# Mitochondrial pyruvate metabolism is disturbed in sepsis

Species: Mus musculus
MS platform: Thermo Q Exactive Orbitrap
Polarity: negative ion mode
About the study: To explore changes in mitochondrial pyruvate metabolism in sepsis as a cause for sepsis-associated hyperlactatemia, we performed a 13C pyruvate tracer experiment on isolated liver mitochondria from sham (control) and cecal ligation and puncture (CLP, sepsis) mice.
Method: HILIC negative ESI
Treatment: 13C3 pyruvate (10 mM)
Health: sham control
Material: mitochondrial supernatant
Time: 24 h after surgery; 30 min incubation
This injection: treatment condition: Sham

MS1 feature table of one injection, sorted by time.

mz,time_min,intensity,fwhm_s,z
213.074,29.41,4.1e5,8,-
236.128,29.41,4.1e5,29,-
413.272,29.41,3.5e5,17,-
405.251,29.41,3.5e5,16,-
390.263,29.41,3.4e5,25,-
469.328,29.42,7.0e5,29,-
369.274,29.43,4.6e6,28,1
491.348,29.43,6.1e5,54,-
348.252,29.44,3.9e5,18,-
441.369,29.44,3.4e5,14,-
199.170,29.45,3.9e6,13,1
213.074,29.45,4.1e5,3,-
270.206,29.47,1.4e6,24,1
99.009,29.47,7.1e5,4,-
332.242,29.47,3.3e5,13,-
250.144,29.48,5.1e6,13,-
297.242,29.48,1.2e6,16,-
441.252,29.49,9.3e6,10,1
281.105,29.49,4.1e5,17,-
297.253,29.49,3.8e5,16,-
384.285,29.49,3.4e5,19,-
398.309,29.50,3.4e5,20,-
341.315,29.50,3.4e5,24,-
251.147,29.52,7.9e5,13,-
210.149,29.53,8.5e6,17,1
357.274,29.53,4.3e6,13,1
341.126,29.53,1.9e6,42,-
414.332,29.53,6.1e5,18,-
156.139,29.53,4.0e5,15,-
257.211,29.53,3.8e5,13,-
337.284,29.54,1.8e6,15,1
507.344,29.54,3.5e5,97,-
485.278,29.55,5.6e6,11,1
451.353,29.55,7.4e5,27,-
536.406,29.55,6.4e5,43,1
354.310,29.55,4.9e5,16,-
509.359,29.55,3.1e5,34,-
449.301,29.55,2.2e6,14,1
366.263,29.55,7.9e5,39,-
377.316,29.55,5.0e5,12,-
410.290,29.55,3.4e5,28,-
235.133,29.55,3.1e5,10,-
320.305,29.56,1.3e6,17,-
401.337,29.56,8.2e5,26,-
359.253,29.58,7.3e5,17,-
296.205,29.58,3.2e5,23,-
529.305,29.59,2.6e6,10,-
213.074,29.60,3.7e5,10,-
99.009,29.61,6.9e5,5,-
530.308,29.62,7.0e5,11,-
435.322,29.62,3.1e5,66,-
295.201,29.63,2.1e6,21,-
430.328,29.64,1.2e6,33,1
421.306,29.64,1.0e6,24,1
479.385,29.64,7.3e5,18,1
466.364,29.64,4.3e5,16,-
352.247,29.66,1.9e6,14,1
573.331,29.66,1.5e6,10,1
168.176,29.66,8.1e5,13,-
213.074,29.66,4.0e5,5,-
489.333,29.66,3.9e5,33,-
272.222,29.67,3.0e6,13,1
340.247,29.67,1.7e6,13,-
324.253,29.67,1.2e6,15,1
617.357,29.67,7.9e5,10,1
99.009,29.67,7.2e5,8,-
404.279,29.67,3.1e5,66,-
421.378,29.68,6.8e5,22,-
325.248,29.68,3.3e5,28,-
393.294,29.68,3.1e5,40,-
362.253,29.69,2.1e6,17,1
262.180,29.70,7.5e5,20,-
380.326,29.70,5.0e5,17,-
490.364,29.70,3.9e5,28,-
439.317,29.71,1.3e6,33,-
661.383,29.71,5.0e5,10,-
165.041,29.71,4.9e5,12,-
269.222,29.71,4.1e5,24,-
341.250,29.71,3.8e5,13,-
326.186,29.72,2.2e6,13,-
205.159,29.72,2.0e6,14,1
578.490,29.72,8.2e5,129,-
415.353,29.72,4.4e5,15,-
269.186,29.73,5.9e5,13,-
443.311,29.73,3.5e5,101,-
471.380,29.73,3.1e5,13,-
440.320,29.74,3.1e5,22,-
360.227,29.75,8.3e5,13,-
428.312,29.75,3.5e5,13,-
379.295,29.76,9.9e5,16,-
305.211,29.76,4.4e5,18,-
435.358,29.77,9.7e5,19,-
472.411,29.77,3.1e5,17,-
192.139,29.78,5.3e5,31,-
327.178,29.78,5.2e5,13,-
139.076,29.79,2.2e6,14,-
414.285,29.79,9.6e5,19,1
391.253,29.79,4.3e5,12,-
213.197,29.80,4.9e5,21,-
269.211,29.81,9.2e5,12,-
454.336,29.81,5.7e5,14,-
462.151,29.81,5.1e5,69,-
422.337,29.81,5.1e5,22,-
482.359,29.81,4.3e5,20,-
476.385,29.81,4.0e5,16,-
436.361,29.81,3.2e5,14,-
390.299,29.82,3.5e5,18,-
330.227,29.83,1.3e6,15,-
99.009,29.83,7.8e5,239,-
415.307,29.83,4.8e5,12,-
498.354,29.84,4.7e5,14,-
444.343,29.84,4.1e5,20,-
212.080,29.84,3.5e5,10,-
453.332,29.85,2.0e6,14,-
407.290,29.85,7.1e5,29,-
401.129,29.86,1.6e6,142,-
399.285,29.86,1.2e6,20,-
320.198,29.86,5.5e5,14,-
347.268,29.86,5.1e5,14,-
97.029,29.86,3.1e5,28,-
389.256,29.87,1.5e6,13,1
376.261,29.87,4.4e5,10,-
426.321,29.87,3.9e5,18,-
372.274,29.87,3.5e5,51,-
293.186,29.88,4.6e5,13,-
415.259,29.89,5.3e5,14,-
429.332,29.89,5.3e5,23,-
418.306,29.89,4.5e5,13,-
579.494,29.89,3.5e5,111,-
478.328,29.89,3.1e5,16,-
511.375,29.90,3.4e5,22,-
296.221,29.91,2.7e6,13,1
227.212,29.92,7.9e5,16,-
461.151,29.93,2.9e6,137,-
433.306,29.93,2.2e6,13,1
402.285,29.93,4.5e5,50,-
492.380,29.93,3.6e5,22,-
485.359,29.94,1.5e6,14,1
818.580,29.94,1.2e6,29,-
301.058,29.95,3.5e5,64,-
475.167,29.96,3.5e5,149,-
337.204,29.97,5.0e6,10,1
397.306,29.97,2.0e6,17,1
467.348,29.98,1.7e6,19,1
361.247,29.98,5.5e5,13,-
213.074,29.98,3.9e5,7,-
550.458,29.99,1.1e6,13,1
335.269,29.99,3.6e5,35,-
407.326,30.01,1.1e6,36,1
225.185,30.01,5.1e5,20,-
391.331,30.01,3.3e5,21,-
299.258,30.02,1.3e6,16,1
483.343,30.02,1.0e6,51,-
297.253,30.02,7.2e5,16,-
542.453,30.02,6.7e5,64,-
272.230,30.02,5.7e5,15,-
342.263,30.04,1.3e6,13,1
500.370,30.04,3.8e5,26,-
294.206,30.04,3.7e5,71,-
271.227,30.05,2.9e6,15,-
326.268,30.05,4.7e5,20,-
334.284,30.05,4.4e5,17,-
320.258,30.05,4.1e5,14,-
403.295,30.05,3.9e5,44,-
380.279,30.06,6.1e6,13,1
213.185,30.06,1.1e6,24,-
340.201,30.06,1.1e6,13,-
531.317,30.06,4.2e5,10,-
212.080,30.06,3.7e5,14,-
356.234,30.07,3.1e5,9,-
284.222,30.08,1.1e7,26,1
376.269,30.08,2.0e6,16,-
505.301,30.09,9.2e5,10,1
368.279,30.10,1.1e6,26,1
377.271,30.10,8.3e5,61,-
449.337,30.10,4.6e5,21,-
470.396,30.10,4.3e5,14,-
399.358,30.10,3.3e5,36,-
393.284,30.11,5.1e5,282,-
339.198,30.12,5.5e6,13,-
299.232,30.12,4.0e6,12,1
381.230,30.12,3.8e6,10,1
385.342,30.12,5.9e5,25,-
424.305,30.12,5.7e5,18,-
512.443,30.12,5.7e5,16,-
395.326,30.12,3.6e5,16,-
484.375,30.12,3.6e5,39,-
459.343,30.12,3.3e5,15,-
653.301,30.13,4.2e5,9,-
429.296,30.14,1.3e6,14,-
158.119,30.15,7.2e6,187,-
369.274,30.15,2.9e6,15,-
351.252,30.15,1.2e6,12,1
486.427,30.16,3.3e5,18,-
405.310,30.17,6.3e5,14,-
425.345,30.18,3.3e5,17,-
142.124,30.19,4.6e6,14,1
197.154,30.19,2.0e6,13,1
386.289,30.19,1.5e6,14,-
212.071,30.19,1.5e6,2,-
376.261,30.19,1.3e6,12,1
405.286,30.19,1.1e6,12,1
484.347,30.19,3.3e5,26,-
818.586,30.20,1.2e6,47,-
212.070,30.20,4.8e5,18,-
476.385,30.21,3.1e5,17,-
387.293,30.22,3.6e5,13,-
393.310,30.23,1.7e6,15,-
425.256,30.24,1.9e6,11,1
341.279,30.24,4.9e5,40,-
212.080,30.24,3.7e5,3,-
320.229,30.24,3.1e5,17,-
818.586,30.25,1.4e6,22,-
388.284,30.25,5.6e5,12,-
382.269,30.26,3.6e5,12,-
345.192,30.26,6.3e5,14,-
487.353,30.26,5.5e5,28,-
394.314,30.26,4.3e5,13,-
212.080,30.26,3.7e5,6,-
370.342,30.27,7.7e5,16,-
469.283,30.28,1.2e6,10,1
418.306,30.28,6.2e5,14,-
372.293,30.28,3.1e5,12,-
430.364,30.29,2.6e6,17,1
818.587,30.29,1.4e6,10,-
319.226,30.29,1.3e6,14,-
431.312,30.29,1.1e6,20,1
384.252,30.29,4.0e5,13,-
406.295,30.29,3.8e5,19,-
424.352,30.29,3.4e5,28,-
114.092,30.30,1.7e6,22,-
251.201,30.30,1.4e6,12,-
493.328,30.30,4.8e5,14,-
147.030,30.30,3.7e5,78,-
220.146,30.30,3.6e5,16,-
507.380,30.30,3.4e5,237,-
304.227,30.31,7.3e5,19,-
478.328,30.31,6.9e5,13,-
196.170,30.32,1.8e6,38,-
212.070,30.32,5.5e5,6,-
361.185,30.34,5.3e5,12,-
86.061,30.34,3.4e5,61,-
407.299,30.34,3.1e5,104,-
513.310,30.35,6.2e5,10,-
381.274,30.38,5.7e5,18,-
347.251,30.38,4.0e5,12,-
311.269,30.38,3.9e5,16,-
406.270,30.39,1.3e6,12,1
239.201,30.39,7.0e5,25,-
321.209,30.39,4.9e5,10,-
414.332,30.39,3.2e5,21,-
368.326,30.40,3.0e6,20,1
391.272,30.40,1.3e6,26,1
404.304,30.40,4.0e5,18,-
398.309,30.40,3.7e5,24,-
401.301,30.41,1.8e6,55,1
416.300,30.41,1.7e6,26,1
497.415,30.41,4.7e5,20,-
428.348,30.42,4.9e6,14,-
346.248,30.42,1.6e6,13,-
413.337,30.43,1.5e6,18,-
512.406,30.43,3.3e5,35,-
393.293,30.43,3.2e5,3,-
427.317,30.44,6.6e6,16,1
158.118,30.45,1.1e7,31,1
227.212,30.45,7.2e6,16,1
254.370,30.45,3.7e6,2,-
429.352,30.45,1.1e6,15,-
139.076,30.45,1.1e6,18,-
403.272,30.45,8.8e5,15,-
272.222,30.45,8.6e5,13,-
353.315,30.45,7.3e5,14,-
496.411,30.46,1.6e6,19,-
331.265,30.46,1.5e6,287,-
286.237,30.46,6.3e5,14,-
405.269,30.46,3.1e5,14,-
818.584,30.47,1.5e6,16,-
471.343,30.47,4.5e5,24,-
556.470,30.47,3.9e5,31,-
397.306,30.48,1.4e6,24,-
212.070,30.48,4.6e5,8,-
366.311,30.48,4.6e5,13,-
212.080,30.49,3.9e5,6,-
413.373,30.50,6.1e6,14,1
295.237,30.50,3.2e5,33,-
240.233,30.51,1.1e6,13,-
414.340,30.51,3.6e5,21,-
283.238,30.52,5.0e6,16,1
248.201,30.52,9.3e5,13,-
212.070,30.53,4.9e5,10,-
497.359,30.53,3.5e5,28,-
501.354,30.54,9.3e5,18,1
314.391,30.54,5.2e5,11,-
252.358,30.55,1.8e6,13,-
484.411,30.55,3.1e5,57,-
415.352,30.56,6.7e5,27,-
335.268,30.56,3.4e5,25,-
586.646,30.57,4.3e5,12,-
340.283,30.58,6.7e5,14,-
426.368,30.58,6.0e5,44,-
341.315,30.58,4.1e5,25,-
209.142,30.58,3.4e5,12,-
353.279,30.59,1.5e6,14,-
254.377,30.59,3.6e5,12,-
526.459,30.60,2.2e6,19,-
469.383,30.62,3.7e5,26,-
227.201,30.63,9.2e6,12,1
408.358,30.63,9.6e5,13,1
425.345,30.63,5.6e5,18,-
354.282,30.63,3.6e5,16,-
457.327,30.63,3.3e5,35,-
406.306,30.64,1.5e6,316,-
466.437,30.64,3.3e5,38,-
454.372,30.64,3.3e5,33,-
172.098,30.65,3.4e6,16,1
527.462,30.65,7.4e5,19,-
481.364,30.65,3.3e5,71,-
486.390,30.66,9.0e5,46,-
452.337,30.66,3.8e5,20,-
424.342,30.67,2.0e6,18,-
338.268,30.67,7.4e5,14,-
369.274,30.68,1.6e6,16,1
417.332,30.69,2.9e6,25,-
818.587,30.69,1.7e6,13,-
465.405,30.69,5.1e5,16,-
428.393,30.70,4.8e6,14,-
285.253,30.70,3.9e5,69,-
364.320,30.70,3.9e5,45,-
818.586,30.73,1.6e6,2,-
355.294,30.73,7.6e6,27,1
405.303,30.73,7.0e6,328,-
483.380,30.73,3.0e6,17,1
530.369,30.73,8.4e5,13,1
353.268,30.73,7.7e5,14,-
418.335,30.73,7.5e5,24,-
299.269,30.74,1.5e6,27,-
423.358,30.74,7.4e5,18,1
429.396,30.74,6.4e5,13,-
254.248,30.75,2.9e6,14,1
403.316,30.75,1.0e6,28,1
499.338,30.75,7.0e5,14,-
318.242,30.76,3.9e6,13,1
324.253,30.76,5.2e5,15,-
475.353,30.76,3.7e5,74,-
239.059,30.77,3.4e5,14,-
382.294,30.79,3.7e6,13,-
297.242,30.80,3.4e5,14,-
473.282,30.81,4.5e6,10,1
322.273,30.81,5.5e5,15,-
383.298,30.82,9.0e5,13,-
384.321,30.83,9.3e5,17,1
554.454,30.83,4.2e5,12,-
479.348,30.83,3.8e5,36,-
359.289,30.84,1.3e6,24,-
212.080,30.84,4.6e5,24,-
444.343,30.85,1.6e6,17,1
407.326,30.85,1.1e6,64,-
412.269,30.85,3.6e5,22,-
286.237,30.86,6.0e5,15,-
411.358,30.86,4.3e5,18,-
519.380,30.86,3.9e5,16,-
409.342,30.87,1.1e6,33,1
468.380,30.90,1.4e6,14,-
471.380,30.90,7.7e5,25,-
212.069,30.91,5.8e5,29,-
299.200,30.91,5.3e5,12,-
373.305,30.91,4.3e5,49,-
299.258,30.91,3.7e5,15,-
429.332,30.92,4.6e5,35,-
225.197,30.93,6.0e5,14,-
283.274,30.93,4.8e5,14,-
253.216,30.94,5.2e6,14,1
388.295,30.96,6.2e5,13,-
382.342,30.96,3.5e5,13,-
486.427,30.97,4.4e5,34,-
401.337,30.97,1.9e6,19,1
442.364,30.97,6.1e5,14,1
481.400,30.97,4.9e5,31,-
439.353,30.97,4.1e5,31,-
317.210,30.97,3.5e5,25,-
312.253,30.98,4.7e5,28,-
372.274,30.99,3.5e5,19,-
742.537,31.00,3.2e5,64,-
314.269,31.01,7.2e5,12,-
385.170,31.01,4.9e5,99,-
212.070,31.02,5.3e5,9,-
455.348,31.03,1.0e6,18,1
469.400,31.03,3.9e5,14,-
383.173,31.04,5.0e6,120,1
448.317,31.04,7.5e5,14,1
384.172,31.04,5.3e5,71,-
414.285,31.04,3.9e5,16,-
323.152,31.05,1.2e6,76,-
323.269,31.05,4.1e5,26,-
398.309,31.05,3.1e5,18,-
376.320,31.09,8.4e5,16,1
528.474,31.11,1.2e6,65,-
125.097,31.15,6.7e5,13,-
254.248,31.16,4.4e6,13,1
818.587,31.16,1.9e6,24,-
